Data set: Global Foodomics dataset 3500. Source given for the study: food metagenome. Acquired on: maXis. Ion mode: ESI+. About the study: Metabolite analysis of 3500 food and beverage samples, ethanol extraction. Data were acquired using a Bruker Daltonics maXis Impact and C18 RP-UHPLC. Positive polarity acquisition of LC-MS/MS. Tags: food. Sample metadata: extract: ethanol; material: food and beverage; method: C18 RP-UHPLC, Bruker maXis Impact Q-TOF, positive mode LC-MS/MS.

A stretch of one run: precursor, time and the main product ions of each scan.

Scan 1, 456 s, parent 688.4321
<10%: 89.059,133.087,144.077,177.112,509.142,527.162. >40%: 688.428.

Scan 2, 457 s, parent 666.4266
10-40%: 131.069,144.078,177.117,188.104. >40%: 184.074.

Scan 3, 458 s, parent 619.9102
<10%: 289.944,351.959,395.965,541.007,559.025. 10-40%: 331.953,393.970,413.975,415.971,455.986,475.992,558.015. >40%: 477.988,540.004.

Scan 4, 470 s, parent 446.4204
<10%: 132.102,146.118,443.335. 10-40%: 340.358,385.386. >40%: 384.384,446.422.

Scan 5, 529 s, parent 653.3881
<10%: 115.085,169.083,227.087,241.216,267.120,414.179,415.184,427.307,449.282,453.207,525.408. 10-40%: 409.260,413.180. >40%: 653.387.

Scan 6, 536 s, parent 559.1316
<10%: 223.063,224.059,225.062,226.060,227.041,283.044,285.015,287.006,299.058,300.061,301.059,356.068,358.070. 10-40%: 357.067. >40%: 559.131.

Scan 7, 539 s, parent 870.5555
<10%: 263.237. 10-40%: 172.096,174.076,601.513. >40%: 599.503,600.507.

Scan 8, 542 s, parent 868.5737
<10%: 263.236,337.273,601.510. 10-40%: 172.096,174.075. >40%: 599.503,600.507.

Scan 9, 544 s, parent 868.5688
<10%: 263.238,337.273,601.509. 10-40%: 172.096,174.076. >40%: 599.504,600.507.

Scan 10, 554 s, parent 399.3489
<10%: 125.000,311.296,354.373. 10-40%: 265.267. >40%: 184.074,264.270.

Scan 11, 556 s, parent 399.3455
<10%: 354.371. 10-40%: 124.999,265.272. >40%: 184.073,264.267.

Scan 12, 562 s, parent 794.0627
<10%: 185.077,599.505,621.485,622.491,746.486,783.574. 10-40%: 146.981,745.478,782.570. >40%: 184.073.

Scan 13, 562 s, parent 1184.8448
<10%: 146.982,185.076,622.485,746.481,784.571,806.557. 10-40%: 621.483,745.479,783.573,805.554. >40%: 184.073,782.569,804.552.

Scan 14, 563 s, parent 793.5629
<10%: 185.076,599.505,622.488,746.480,783.569. 10-40%: 146.981,621.484,745.480,782.571. >40%: 184.073.

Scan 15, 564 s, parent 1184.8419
<10%: 146.982,185.075,622.492,746.479,784.575,806.557. 10-40%: 621.486,745.476,783.571,805.554. >40%: 184.073,782.569,804.551.

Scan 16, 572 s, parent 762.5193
<10%: 184.072,239.236,263.236,313.273,337.272,350.267,499.382,577.511. 10-40%: 498.378,760.608. >40%: 575.503,576.506.

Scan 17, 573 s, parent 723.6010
<10%: 579.517. >40%: 723.601.

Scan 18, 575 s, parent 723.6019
<10%: 361.275,579.514. >40%: 723.601.

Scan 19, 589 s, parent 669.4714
<10%: 311.299,334.203,337.270,667.449. 10-40%: 333.202,389.228. >40%: 669.471.

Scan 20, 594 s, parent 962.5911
<10%: 335.247,347.099,575.504,681.346,682.360,683.359,684.367,799.517,804.580. >40%: 962.590.

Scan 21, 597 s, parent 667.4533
<10%: 283.259,337.268,387.213. 10-40%: 311.293,331.189. >40%: 667.455.

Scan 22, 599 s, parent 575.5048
<10%: 81.072,239.234,263.237. >40%: 573.498,575.506.

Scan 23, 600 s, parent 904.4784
<10%: 303.982,477.355,902.481. 10-40%: 283.998,306.981. >40%: 305.980,904.478.

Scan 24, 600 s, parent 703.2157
10-40%: 224.064,225.043,266.997,281.051,285.010,297.081,300.063,341.016,356.071,357.068,359.029,360.030,371.101,429.089,430.086. >40%: 223.062,299.064,355.069.

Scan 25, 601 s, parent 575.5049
<10%: 95.087,263.237,573.424. >40%: 573.495,575.502.

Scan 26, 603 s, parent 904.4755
<10%: 265.983,266.993,289.984,303.984. 10-40%: 284.000,306.983,738.549,739.556. >40%: 305.981,904.480.

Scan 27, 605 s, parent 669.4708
<10%: 283.262,311.294,334.212,335.212,337.270,389.228,573.488,575.497. 10-40%: 333.203,667.453. >40%: 669.471.

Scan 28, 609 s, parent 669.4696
<10%: 332.186,334.208,387.214,389.225,569.369,573.489,575.493,650.443. 10-40%: 313.176,331.187,333.203,649.446. >40%: 667.453,669.470.

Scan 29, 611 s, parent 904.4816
<10%: 283.999,303.985,307.981,599.499,760.493. 10-40%: 306.979. >40%: 305.980,904.479.

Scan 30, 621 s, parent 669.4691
<10%: 119.084,283.267,316.193,334.206,337.271,371.217,389.232,527.154,573.487,574.483,575.492,623.469,653.464. 10-40%: 315.193,333.204,651.458,652.463. >40%: 669.471.

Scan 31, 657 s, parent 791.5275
<10%: 184.067,511.289,619.528. 10-40%: 789.548. >40%: 791.530.

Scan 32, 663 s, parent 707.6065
<10%: 236.147,454.355,456.366,472.368,474.378,705.602. >40%: 707.606.

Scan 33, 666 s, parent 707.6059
<10%: 456.359,475.389. 10-40%: 236.146,454.351,472.367,611.467,705.595. >40%: 474.381,707.607.

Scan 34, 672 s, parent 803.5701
<10%: 599.498,621.496,639.485,745.472. 10-40%: 146.982,638.484,803.564. >40%: 184.073,637.481.

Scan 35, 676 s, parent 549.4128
<10%: 127.111,155.146,194.014,272.191,293.171,299.226,355.283,405.296,440.380,462.365. 10-40%: 193.011,271.189,298.346,305.140,383.315,439.381,461.361. >40%: 549.414.

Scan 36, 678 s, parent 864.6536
<10%: 864.133,864.440. >40%: 864.655.

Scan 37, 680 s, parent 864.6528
>40%: 864.654.

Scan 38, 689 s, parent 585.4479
<10%: 311.294,529.388. >40%: 585.450.

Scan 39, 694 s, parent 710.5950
<10%: 454.355,456.356,473.369,475.385,476.388,641.510. 10-40%: 236.149,472.366,474.379,640.497. >40%: 639.495,710.592.

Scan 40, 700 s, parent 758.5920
<10%: 101.072,393.303,415.280,498.373,685.560,699.511,755.457. 10-40%: 500.400,635.471,672.526,673.529,684.552. >40%: 671.522,758.591.

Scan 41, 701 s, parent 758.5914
<10%: 236.146,498.378,635.466,636.459,699.532. 10-40%: 500.393,673.527,684.555,685.557. >40%: 671.520,672.523,758.593.

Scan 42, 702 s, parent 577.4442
<10%: 99.080,155.138,299.223,321.204,349.232,377.264,405.296,411.343,440.387,461.361,574.497,575.403,575.505. 10-40%: 327.251,383.314,439.377. >40%: 577.447.

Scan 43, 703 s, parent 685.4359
<10%: 683.428. >40%: 685.436.

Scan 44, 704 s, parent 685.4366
>40%: 685.437.

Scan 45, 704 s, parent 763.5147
<10%: 102.074,498.380,500.395,635.462,672.531,760.598. >40%: 101.071.

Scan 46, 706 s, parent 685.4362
>40%: 685.436.

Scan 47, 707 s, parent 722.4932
<10%: 495.266,552.331,608.396. 10-40%: 551.330,607.392,663.453,686.440. >40%: 685.436.

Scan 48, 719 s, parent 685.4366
<10%: 616.504,617.503,683.421. 10-40%: 615.497. >40%: 685.439.

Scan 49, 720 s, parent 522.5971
<10%: 270.278,283.265. >40%: 522.599.

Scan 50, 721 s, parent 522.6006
<10%: 270.282,270.318. 10-40%: 283.264. >40%: 522.599.

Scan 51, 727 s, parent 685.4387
<10%: 617.501,682.492. 10-40%: 615.498,616.502. >40%: 685.436.

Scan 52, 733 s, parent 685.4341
<10%: 280.265. >40%: 685.437.

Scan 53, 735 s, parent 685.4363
<10%: 664.615,683.434. >40%: 685.439.

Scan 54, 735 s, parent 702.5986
<10%: 321.242,383.318. >40%: 702.603.

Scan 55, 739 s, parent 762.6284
<10%: 120.966,501.400,622.496,673.530,720.469. 10-40%: 101.071,164.007,236.152,498.384,500.395,599.507,621.485,671.513,672.526,719.469,759.597,760.602. >40%: 762.624.

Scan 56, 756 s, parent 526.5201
<10%: 88.077,347.093. 10-40%: 271.283,284.267,365.103,523.599,524.605. >40%: 270.278,283.262,526.518.

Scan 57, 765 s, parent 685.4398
<10%: 619.511. 10-40%: 618.515. >40%: 617.511,685.437.

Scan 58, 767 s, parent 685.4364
<10%: 618.509,619.521. 10-40%: 617.511. >40%: 685.435.

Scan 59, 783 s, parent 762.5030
10-40%: 101.072,120.966,323.197,439.219,487.222,498.380,500.397,600.509,622.488,637.475,672.530,720.463,759.601. >40%: 164.008,599.505,621.485,719.464,762.509.
